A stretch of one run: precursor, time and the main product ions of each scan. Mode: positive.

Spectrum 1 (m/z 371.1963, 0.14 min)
mz_array = [59.0633,59.0838,127.0837,173.1145,279.1821,282.1621,289.1996,307.1678,307.2151,324.1525,324.2219,324.2494]
intensity_array = [1.00,0.04,0.05,0.06,0.07,0.07,0.13,0.05,0.17,0.06,0.08,0.17]

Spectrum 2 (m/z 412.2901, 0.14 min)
mz_array = [59.0513,59.0632,87.0448,117.0894,175.1318,203.1331,268.9696,289.1982,307.1801,307.2098,307.2257,324.1762,324.2029,324.2303,367.2752,371.1989,371.2179,371.2419,371.3014,371.3322,395.2626,412.2922]
intensity_array = [0.25,0.11,0.07,0.08,0.24,0.08,0.06,0.10,0.08,0.18,0.08,0.06,0.06,0.31,0.07,0.38,0.11,0.07,0.08,0.07,0.71,1.00]

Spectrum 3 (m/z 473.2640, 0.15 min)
mz_array = [59.0638,175.1308,203.1320,233.1743,289.2011,307.1999,307.2211,311.1924,324.2126,371.1831,371.2047,371.2397,371.2653,371.2997,377.2464,395.2651,395.3015,412.1970,412.2266,412.2650,412.2954,473.2607]
intensity_array = [0.58,0.19,0.11,0.10,0.09,0.10,0.08,0.09,0.20,0.19,0.18,0.06,0.06,0.06,0.05,0.96,0.06,0.07,0.14,0.11,0.98,1.00]

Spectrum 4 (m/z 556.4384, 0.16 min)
mz_array = [87.0430,133.0867,175.1346,177.1151,233.1785,307.2039,355.2272,371.1805,371.2198,395.2625,395.3001,412.2328,412.2495,412.2900,412.3219,412.3575,473.2119,473.2637,473.3100,473.3476,539.4075,556.4312]
intensity_array = [0.07,0.22,0.12,0.07,0.07,0.10,0.06,0.07,0.59,0.44,0.07,0.10,0.09,0.51,0.07,0.08,0.08,0.94,0.09,0.30,0.11,1.00]

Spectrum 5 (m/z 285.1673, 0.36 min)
mz_array = [135.0224,142.0807,152.0497,153.0508,154.0330,173.0310,177.0334,179.0316,201.1133,229.0930,268.1272,285.1631]
intensity_array = [0.05,0.12,0.64,1.00,0.06,0.08,0.07,0.12,0.07,0.07,0.07,0.56]

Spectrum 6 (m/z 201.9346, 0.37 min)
mz_array = [132.0774,142.9894,148.0078,148.1147,162.1128,162.1483,201.9336]
intensity_array = [0.22,0.03,0.11,0.50,0.51,0.13,1.00]

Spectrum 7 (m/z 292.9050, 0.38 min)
mz_array = [112.8967,136.0622,136.9406,201.9339]
intensity_array = [1.00,0.05,0.18,0.07]

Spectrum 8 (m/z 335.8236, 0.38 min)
mz_array = [136.9404,137.9438,138.9396,139.9439,201.9318,210.8722,218.9413,235.9193,236.9164,237.9171,238.1021,268.1035,292.8772,335.8248]
intensity_array = [0.38,0.08,0.17,0.12,0.18,0.09,0.04,0.08,0.05,0.11,0.05,0.14,1.00,0.04]

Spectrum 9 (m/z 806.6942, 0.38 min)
mz_array = [136.9416,138.9389,201.9339,210.8740,218.9479,234.9186,236.9142,237.9214,268.1020,292.8756,294.8744,316.9192,332.8944,414.8974,512.5883,512.8724,528.8456,554.6957,610.8522,626.8188,708.5487,708.8445]
intensity_array = [0.15,0.07,0.16,0.06,0.05,0.27,0.08,0.12,0.06,1.00,0.06,0.17,0.34,0.13,0.06,0.24,0.18,0.06,0.46,0.17,0.09,0.12]

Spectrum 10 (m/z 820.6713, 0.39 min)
mz_array = [136.9400,234.9162,270.8297,284.8058,292.8762,294.8734,308.8480,316.9242,332.8941,414.8959,512.8765,526.7385,528.8556,542.7107,610.8483,626.8239,708.8215,722.6948,806.4203,806.6864,806.8036,820.6692]
intensity_array = [0.17,0.70,0.16,0.18,0.99,0.28,0.17,0.51,1.00,0.44,0.61,0.15,0.28,0.19,0.55,0.33,0.27,0.33,0.15,0.15,0.70,0.86]

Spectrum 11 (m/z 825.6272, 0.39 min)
mz_array = [234.9160,270.8297,286.8033,292.8764,294.8722,308.8481,310.8499,316.9197,332.8947,334.8918,336.6911,414.8995,512.8677,542.7083,610.8503,708.8517,722.6847,806.5175,806.8093,820.6704,820.8167,820.9362]
intensity_array = [0.55,0.19,0.16,0.82,0.36,0.30,0.21,0.33,0.55,0.16,0.17,0.17,0.30,0.28,0.53,0.16,0.36,0.21,0.64,1.00,0.20,0.17]

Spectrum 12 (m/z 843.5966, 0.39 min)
mz_array = [136.9412,234.9166,292.8770,294.8728,308.8498,310.8466,316.9203,332.8951,414.9015,466.7781,512.8774,528.8442,542.7197,610.8532,624.7104,647.7433,722.7010,806.7986,820.6759,825.5149,825.5498,825.7367]
intensity_array = [0.21,0.62,0.70,0.42,0.48,0.33,0.43,0.75,0.18,0.19,0.34,0.22,0.20,0.40,0.24,0.21,0.30,0.35,1.00,0.18,0.20,0.26]

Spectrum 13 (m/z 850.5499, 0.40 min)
mz_array = [234.9183,284.8043,286.8044,292.8771,294.8733,308.8508,310.8461,316.9196,332.8945,458.7149,474.8511,490.8260,556.6867,556.8588,572.8318,654.6711,670.8022,752.6373,752.8126,820.6671,843.4915,843.7155]
intensity_array = [0.66,0.31,0.31,0.93,0.83,0.75,0.52,0.49,0.77,0.49,0.49,0.32,1.00,0.36,0.71,0.47,0.34,0.77,0.79,0.35,0.70,0.73]

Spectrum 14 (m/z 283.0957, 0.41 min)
mz_array = [114.9630,135.0853,283.0946]
intensity_array = [0.06,0.10,1.00]

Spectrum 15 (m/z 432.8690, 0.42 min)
mz_array = [136.9407,138.9391,234.9178,236.9164,327.1511,332.8946,334.8928,429.2182]
intensity_array = [0.13,0.10,0.14,0.17,0.04,0.05,0.19,1.00]

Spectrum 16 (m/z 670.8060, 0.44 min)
mz_array = [136.9411,218.9415,234.9176,292.8764,294.8721,316.9215,318.9256,332.8948,392.9047,414.8983,430.8701,474.8335,474.8651,496.9059,498.9071,512.8781,528.8466,572.8298,594.8789,596.8737,626.8279]
intensity_array = [0.19,0.08,0.92,0.08,0.12,0.18,0.05,1.00,0.10,0.06,0.26,0.04,0.06,0.14,0.06,0.06,0.73,0.18,0.11,0.10,0.38]

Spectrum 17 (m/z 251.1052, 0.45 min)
mz_array = [55.0573,57.0507,59.0509,59.0564,121.0285,123.0813,133.0635,135.0811,135.1184,139.0363,149.0296,191.1090,191.1500,251.1085]
intensity_array = [0.07,0.05,0.12,0.08,0.05,0.13,0.14,0.08,0.04,0.08,0.31,0.11,0.09,1.00]

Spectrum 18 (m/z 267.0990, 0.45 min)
mz_array = [94.9334,119.0522,121.0324,121.0677,133.0713,135.0804,135.1160,136.9473,143.0879,149.0242,152.1080,166.9474,168.9526,191.1253,234.1404,249.1805,250.1168,251.0560,251.1052,251.1234,251.1871,267.1012]
intensity_array = [0.08,0.05,0.02,0.05,0.02,0.06,0.05,0.05,0.03,0.11,0.03,0.08,0.10,0.03,0.05,0.04,0.04,0.13,0.38,0.22,0.08,1.00]

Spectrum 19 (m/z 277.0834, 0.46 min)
mz_array = [112.8975,149.0236,157.0505,166.9506,203.1019,251.0807,251.1054,251.1241,251.1796,251.2071,267.1008,267.1383,267.1617,277.0837]
intensity_array = [0.05,0.03,0.07,0.03,0.02,0.03,0.12,0.05,0.04,0.02,0.45,0.04,0.05,1.00]

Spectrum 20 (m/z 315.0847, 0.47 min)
mz_array = [59.0642,136.9416,209.1187,212.8409,212.9700,237.1153,255.1277,277.0844,281.1144,281.1348,281.1494,293.1698,294.9365,295.0166,295.0927,295.1297,295.1437,295.1587,311.0905,311.1275,311.1868,315.0862]
intensity_array = [0.12,0.07,0.15,0.06,0.07,0.13,0.05,0.13,0.09,0.03,0.09,0.04,0.06,0.22,0.14,0.09,0.04,0.05,0.11,0.64,0.11,1.00]

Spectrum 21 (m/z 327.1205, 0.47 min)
mz_array = [136.9404,218.9438,234.9186,311.1271,315.0883,316.9192,317.1166,327.1244]
intensity_array = [0.07,0.24,0.08,0.08,0.10,0.11,1.00,0.42]

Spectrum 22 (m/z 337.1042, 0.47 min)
mz_array = [136.9431,138.9397,218.9405,234.9180,311.1295,315.0904,316.9214,317.1150,327.1212,327.1614,337.1071]
intensity_array = [0.05,0.05,0.15,0.07,0.08,0.12,0.13,1.00,0.50,0.11,0.30]

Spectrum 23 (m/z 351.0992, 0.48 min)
mz_array = [136.9412,138.9390,176.8783,218.9467,234.9145,236.9147,253.0866,253.1195,311.1415,315.0916,315.1221,316.9307,317.1145,327.0736,327.0939,327.1223,327.1570,327.1839,337.1055,337.1392,337.1744,351.1033]
intensity_array = [0.11,0.05,0.06,0.18,0.10,0.05,0.05,0.05,0.07,0.09,0.05,0.07,1.00,0.04,0.08,0.48,0.14,0.05,0.55,0.30,0.23,0.79]

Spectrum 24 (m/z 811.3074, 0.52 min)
mz_array = [425.1360,453.1683,811.3067]
intensity_array = [1.00,0.52,0.12]

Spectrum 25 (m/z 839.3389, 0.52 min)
mz_array = [425.1367,453.1674,839.3397]
intensity_array = [0.53,1.00,0.24]

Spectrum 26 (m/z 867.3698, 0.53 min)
mz_array = [453.1681,454.0595,454.3954,454.7231,454.8841,867.3710]
intensity_array = [1.00,0.04,0.07,0.06,0.07,0.34]

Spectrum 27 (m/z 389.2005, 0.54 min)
mz_array = [88.1148,105.0716,121.0665,140.0002,149.1040,158.0082,158.0174,163.0745,179.1081,195.0155,195.0489,209.1240,218.0658,223.1791,225.1469,239.1110,239.1254,239.1425,239.1565,239.1942,241.1354,241.1779]
intensity_array = [0.11,0.16,0.09,0.06,0.08,0.05,0.09,1.00,0.07,0.11,0.05,0.11,0.06,0.12,0.12,0.07,0.20,0.10,0.06,0.09,0.20,0.35]

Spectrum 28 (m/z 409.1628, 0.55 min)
mz_array = [136.9426,158.0150,163.0760,177.0436,193.1252,195.0151,198.9875,199.0017,207.1389,221.1543,239.1269,239.1619,239.2019,241.0664,241.1786,372.2145,389.1099,389.1942,389.2273,389.2514,389.2698,409.1644]
intensity_array = [0.02,0.02,0.16,0.02,0.01,0.01,0.01,0.02,0.02,0.01,0.05,0.03,0.02,0.03,0.10,0.02,0.06,0.32,0.05,0.06,0.06,1.00]

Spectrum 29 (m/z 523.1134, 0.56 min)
mz_array = [133.0648,279.1232,297.1323,415.2094,425.1352,431.2054,445.2293,448.2388]
intensity_array = [0.36,0.18,1.00,0.06,0.14,0.40,0.09,0.12]

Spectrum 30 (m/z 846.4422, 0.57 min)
mz_array = [119.0863,135.0810,281.1389,295.1181,397.2015,415.2106,432.2370,846.4387]
intensity_array = [0.14,0.06,0.16,0.05,0.05,1.00,0.56,0.38]

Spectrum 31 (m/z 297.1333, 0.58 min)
mz_array = [129.0554,133.0665,149.0268,150.0302,279.1289,297.1374]
intensity_array = [0.04,1.00,0.11,0.12,0.05,0.14]

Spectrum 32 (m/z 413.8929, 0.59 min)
mz_array = [88.1175,117.0756,119.0858,133.0645,135.0824,149.0194,149.0288,150.0269,151.0772,173.0911,199.1078,297.1407,297.2307,397.1493,397.2004,397.2338,397.2568,397.3109]
intensity_array = [0.04,0.05,0.28,0.28,0.04,0.06,0.10,0.07,0.13,0.06,0.04,0.32,0.05,0.08,1.00,0.07,0.09,0.09]

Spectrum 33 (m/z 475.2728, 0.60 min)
mz_array = [59.0637,437.1936,473.2644,475.2757]
intensity_array = [0.05,0.15,1.00,0.22]

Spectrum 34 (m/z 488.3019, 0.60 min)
mz_array = [74.0986,437.1938,473.2645,475.2768,488.2998]
intensity_array = [0.14,0.15,1.00,0.37,0.22]

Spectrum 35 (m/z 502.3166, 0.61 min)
mz_array = [88.1142,437.1956,473.2645,475.2783,488.3014,502.3151]
intensity_array = [0.58,0.04,0.27,0.10,0.09,1.00]

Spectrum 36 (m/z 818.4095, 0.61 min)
mz_array = [119.0864,281.1378,387.1828,404.2069,415.2107,432.2371,473.2643,502.3149,516.3293,818.4111]
intensity_array = [0.15,0.07,0.23,0.16,1.00,0.65,0.08,0.73,0.29,0.28]

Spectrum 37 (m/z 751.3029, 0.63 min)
mz_array = [337.1062,437.1938,453.1675,751.3080]
intensity_array = [0.07,1.00,0.13,0.12]

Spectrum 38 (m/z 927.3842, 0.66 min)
mz_array = [453.1666,455.1675,513.1208,513.1783,867.3610,927.3765]
intensity_array = [0.37,0.04,0.06,1.00,0.16,0.56]

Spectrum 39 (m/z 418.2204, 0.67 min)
mz_array = [119.0876,120.0906,121.0941,122.0963,133.0655,135.0813,136.0858,137.0883,418.2207]
intensity_array = [0.89,0.88,0.27,0.04,0.05,0.13,0.10,0.05,1.00]

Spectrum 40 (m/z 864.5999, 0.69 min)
mz_array = [281.1400,415.2115,416.2151,432.2369,453.1671,454.1693]
intensity_array = [0.06,1.00,0.06,0.50,0.52,0.07]

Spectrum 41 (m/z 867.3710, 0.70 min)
mz_array = [451.7306,453.1673,454.0587,454.2520,454.3956,454.7226,454.8831,455.0641,867.3688]
intensity_array = [0.07,1.00,0.22,0.06,0.29,0.26,0.21,0.11,0.31]

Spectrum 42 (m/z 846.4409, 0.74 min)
mz_array = [119.0864,135.0811,281.1389,295.1184,397.2016,415.2113,432.2375,846.4402]
intensity_array = [0.13,0.05,0.16,0.04,0.04,1.00,0.48,0.33]

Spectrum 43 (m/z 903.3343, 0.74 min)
mz_array = [119.0865,135.0807,281.1393,415.2121,432.2388,489.1316,867.3625,903.3338]
intensity_array = [0.08,0.05,0.12,1.00,0.08,0.11,0.05,0.20]

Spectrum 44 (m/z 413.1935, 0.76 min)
mz_array = [133.0660,175.0161,231.0790,275.0703,279.1269,331.1320,387.1951]
intensity_array = [0.10,0.37,0.06,0.11,0.04,0.90,1.00]

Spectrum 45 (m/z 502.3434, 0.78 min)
mz_array = [88.1142,421.2199,473.2657,481.1681]
intensity_array = [1.00,0.06,0.88,0.39]

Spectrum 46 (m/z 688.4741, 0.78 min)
mz_array = [274.2754,473.2645,481.1638,502.3164]
intensity_array = [0.65,0.27,0.14,1.00]

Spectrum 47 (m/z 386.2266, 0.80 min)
mz_array = [83.0508,175.0152,230.2478,242.2485,257.0583,290.2693,313.1210,369.1830]
intensity_array = [0.06,0.05,0.14,0.17,0.09,0.57,0.85,1.00]

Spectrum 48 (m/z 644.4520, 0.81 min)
mz_array = [230.2492,437.1939,445.2440,487.2823,644.4491]
intensity_array = [1.00,0.59,0.08,0.11,0.19]

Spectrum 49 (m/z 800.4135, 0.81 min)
mz_array = [119.0863,230.2491,313.1202,369.1848,386.2092,415.2137,432.2376,437.1955,445.2493,487.2823,644.4476,800.4059]
intensity_array = [0.07,1.00,0.04,0.25,0.18,0.44,0.12,0.39,0.05,0.08,0.31,0.05]

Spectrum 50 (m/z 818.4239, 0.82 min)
mz_array = [119.0869,230.2480,281.1389,313.1203,331.1291,369.1826,386.2094,387.1936,404.2198,415.2124,432.2373,437.1940,644.4511,800.4285,818.4296]
intensity_array = [0.06,0.23,0.06,0.06,0.08,0.27,0.16,1.00,0.36,0.86,0.26,0.19,0.14,0.04,0.32]

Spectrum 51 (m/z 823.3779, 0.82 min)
mz_array = [387.1933,404.2199,409.1741,415.2100,437.1928,453.1658,454.1694,455.1685,818.4267,823.3756]
intensity_array = [0.21,0.05,0.23,0.13,1.00,0.08,0.04,0.08,0.09,0.53]

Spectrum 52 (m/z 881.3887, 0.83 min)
mz_array = [409.1745,437.1932,453.1667,455.1678,467.1825,823.3737,881.3841]
intensity_array = [0.20,0.91,0.26,0.06,1.00,0.56,0.18]

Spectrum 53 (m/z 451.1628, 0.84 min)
mz_array = [119.0861,165.0315,175.0161,260.9900,297.1265,331.1326,337.0254,353.1905,365.1438,377.0926,387.2035,393.0855,395.0995,430.2334,434.1701,434.1942,447.2039,447.2747,449.1467,449.1738,449.2728,451.1583]
intensity_array = [0.07,0.07,0.05,0.05,0.05,0.12,0.26,0.05,0.04,0.05,0.05,0.66,0.16,0.31,0.07,0.03,0.45,0.28,0.41,0.07,0.05,1.00]

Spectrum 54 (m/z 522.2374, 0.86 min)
mz_array = [260.9936,331.1308,337.0237,387.1937,393.0862,395.1049,433.1559,449.1489,451.1647,453.1693,467.1829,493.2122,510.2397,522.2375]
intensity_array = [0.04,0.09,0.10,0.05,0.33,0.10,0.06,1.00,0.31,0.34,0.11,0.32,0.07,0.17]

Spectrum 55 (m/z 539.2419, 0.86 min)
mz_array = [331.1323,377.0921,387.1932,393.0883,395.1046,433.1559,449.1476,451.1646,453.1715,493.2171,522.2408,524.2628,539.2371]
intensity_array = [0.15,0.06,0.09,0.13,0.20,0.09,0.36,1.00,0.05,0.06,0.05,0.16,0.32]

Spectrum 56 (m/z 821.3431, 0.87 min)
mz_array = [395.1013,407.1313,407.1822,437.1933,449.1484,451.1631,453.1674,479.2377,524.2603,539.2385]
intensity_array = [0.07,0.06,0.76,1.00,0.11,0.37,0.86,0.06,0.06,0.28]

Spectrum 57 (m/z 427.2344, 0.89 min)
mz_array = [59.0633,119.0863,133.0657,149.0246,163.0760,251.1106,251.1312,251.1845,307.1870,307.2213,307.2352,410.3149,427.2335]
intensity_array = [1.00,0.19,0.19,0.07,0.34,0.04,0.11,0.13,0.05,0.05,0.06,0.06,0.61]

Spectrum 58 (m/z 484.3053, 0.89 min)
mz_array = [88.1132,427.2352,455.1671,455.2497,484.3033]
intensity_array = [0.31,0.07,1.00,0.60,0.54]

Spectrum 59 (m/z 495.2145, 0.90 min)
mz_array = [427.2328,435.1583,437.1940,455.1679,455.2558,467.3377,484.2018,484.3067,495.2139]
intensity_array = [0.01,0.05,0.02,0.16,0.07,0.01,0.01,0.21,1.00]

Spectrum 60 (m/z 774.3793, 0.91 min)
mz_array = [119.0861,135.0803,163.0753,281.1383,343.1541,360.1801,415.2108,432.2360,435.1587,455.1712,484.3035,495.2134,538.2668,594.3321,774.3760]
intensity_array = [0.12,0.04,0.30,0.10,0.24,0.20,1.00,0.40,0.05,0.05,0.05,0.84,0.05,0.71,0.05]

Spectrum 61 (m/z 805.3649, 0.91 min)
mz_array = [163.0759,281.1400,343.1569,360.1796,391.1869,407.1761,415.2107,421.2059,432.2384,437.1928,495.2149,594.3329,774.4456,805.3721]
intensity_array = [0.11,0.08,0.23,0.15,0.18,0.08,1.00,0.05,0.33,0.65,0.34,0.29,0.15,0.23]

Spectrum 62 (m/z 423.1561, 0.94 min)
mz_array = [365.1378,372.3120,381.1109,406.1685,423.1585]
intensity_array = [0.34,0.09,1.00,0.05,0.86]

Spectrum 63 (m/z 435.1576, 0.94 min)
mz_array = [119.0858,365.1367,372.3158,381.1104,406.1662,418.2232,423.1591,435.1590]
intensity_array = [0.02,0.06,0.02,0.19,0.02,0.02,0.28,1.00]

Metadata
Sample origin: Mus musculus
Method: QTOF positive mode
Time: 1 year old
Sex: male
Material: retinal tissue
Project: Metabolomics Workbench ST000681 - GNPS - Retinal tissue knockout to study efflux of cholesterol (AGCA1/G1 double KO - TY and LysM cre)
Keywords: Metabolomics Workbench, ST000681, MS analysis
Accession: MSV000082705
